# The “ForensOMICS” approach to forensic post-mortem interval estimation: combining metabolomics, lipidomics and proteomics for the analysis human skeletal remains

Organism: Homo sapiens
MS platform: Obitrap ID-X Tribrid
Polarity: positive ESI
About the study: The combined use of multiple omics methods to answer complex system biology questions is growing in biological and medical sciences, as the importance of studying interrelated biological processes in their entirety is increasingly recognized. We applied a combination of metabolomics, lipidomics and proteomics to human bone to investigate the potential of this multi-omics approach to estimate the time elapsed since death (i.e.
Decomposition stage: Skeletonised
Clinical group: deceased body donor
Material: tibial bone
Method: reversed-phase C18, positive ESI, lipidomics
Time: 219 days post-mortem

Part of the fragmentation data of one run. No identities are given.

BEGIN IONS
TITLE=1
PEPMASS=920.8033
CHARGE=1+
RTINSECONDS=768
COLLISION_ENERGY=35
137.0957 16
149.0958 13
163.1115 16
165.0906 999
166.0939 18
177.0905 16
179.1061 17
191.1064 14
205.1218 39
219.1376 12
429.3720 595
430.3753 27
447.3827 57
849.8390 10
867.8484 13
END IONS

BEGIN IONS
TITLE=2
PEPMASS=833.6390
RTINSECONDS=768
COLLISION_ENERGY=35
89.0596 323
133.0854 568
245.3048 480
488.2054 597
793.8508 475
833.6334 999
END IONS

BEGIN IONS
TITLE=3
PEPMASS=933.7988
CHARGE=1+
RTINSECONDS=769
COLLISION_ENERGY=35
104.0836 24
111.8617 26
141.9977 31
165.0906 999
195.9769 36
223.0640 33
324.0154 38
429.3724 597
430.3740 59
443.3505 52
487.4989 158
488.5016 211
505.5092 129
506.5114 114
607.0756 44
730.7767 43
854.7886 46
END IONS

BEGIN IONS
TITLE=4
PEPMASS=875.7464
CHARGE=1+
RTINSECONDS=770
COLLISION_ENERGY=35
109.1007 10
137.0959 22
149.0958 16
163.1114 20
165.0907 999
177.0906 20
179.1064 20
191.1060 24
201.1273 12
205.1220 33
219.1372 11
411.3624 11
429.3722 476
447.3827 43
END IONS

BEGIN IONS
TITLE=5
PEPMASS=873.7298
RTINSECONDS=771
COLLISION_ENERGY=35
95.0854 40
106.8617 43
123.8689 57
136.9303 53
151.0749 91
164.0967 52
165.0907 304
175.0749 90
226.8538 73
264.2691 75
301.1432 71
373.8698 61
399.4566 74
427.3567 471
447.1287 75
549.4296 999
567.4409 154
821.2274 91
873.7238 169
END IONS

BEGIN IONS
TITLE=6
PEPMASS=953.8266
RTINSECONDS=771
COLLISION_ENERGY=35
95.0853 396
126.8997 625
133.0860 780
144.0734 504
172.9788 571
269.1516 599
280.2102 690
321.3277 764
323.0945 651
404.1948 687
442.6671 736
673.3144 999
END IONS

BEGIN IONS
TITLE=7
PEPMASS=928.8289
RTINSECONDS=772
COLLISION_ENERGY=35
95.0851 103
97.1010 20
99.0502 18
102.9967 19
107.0851 29
109.1007 76
110.1207 24
116.9146 20
121.1007 82
123.1164 41
127.8403 23
135.1166 45
149.1320 34
205.2135 31
265.2508 34
464.8723 38
478.5501 33
519.8271 36
601.5179 350
603.5334 418
606.5372 34
627.5397 36
629.5490 999
631.5646 388
END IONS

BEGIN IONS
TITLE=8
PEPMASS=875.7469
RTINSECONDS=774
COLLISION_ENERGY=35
94.0581 27
95.0853 44
109.1008 51
133.8903 34
153.1249 43
163.1108 39
165.0906 999
179.1057 56
280.9416 43
383.3209 47
429.3722 466
495.2747 44
577.5175 333
603.5326 186
694.7349 47
759.7581 50
763.1408 50
END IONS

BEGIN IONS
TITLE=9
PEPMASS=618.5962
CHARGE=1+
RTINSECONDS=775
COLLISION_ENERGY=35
234.0165 6
236.7892 6
263.7911 9
347.2108 6
362.8571 6
377.8055 6
381.1671 6
594.2503 6
618.5964 999
END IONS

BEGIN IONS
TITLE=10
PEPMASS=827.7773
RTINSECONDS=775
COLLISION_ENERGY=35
95.0853 96
118.9821 41
120.0081 41
154.9957 52
155.0350 55
205.8885 71
289.1817 72
328.9382 70
398.3420 87
490.8503 75
524.4777 89
525.4785 166
526.4803 87
543.7181 72
551.5043 103
552.5068 427
553.5098 999
554.5123 782
581.5389 89
582.5435 119
795.9914 66
END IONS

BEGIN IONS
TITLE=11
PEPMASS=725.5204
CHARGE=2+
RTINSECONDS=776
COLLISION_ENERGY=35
133.0855 483
134.0888 75
134.8949 66
139.4768 65
156.8486 72
173.4546 188
173.4635 999
177.1115 211
193.0173 97
193.4829 83
214.3842 90
221.1377 125
225.8677 73
252.2682 153
350.1727 88
391.4606 91
478.1939 103
481.4623 329
647.8606 94
709.6455 87
727.0300 123
728.3368 104
END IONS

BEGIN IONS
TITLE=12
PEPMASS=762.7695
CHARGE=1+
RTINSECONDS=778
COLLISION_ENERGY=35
89.0594 834
95.0853 559
99.9310 337
109.1008 885
111.1165 501
123.1163 620
128.9163 448
131.9929 383
133.0854 686
160.0292 487
186.7935 579
295.9046 617
316.9406 641
390.0007 781
458.9072 568
490.2742 716
598.7858 593
618.0369 588
626.6799 599
637.8770 690
709.7200 999
END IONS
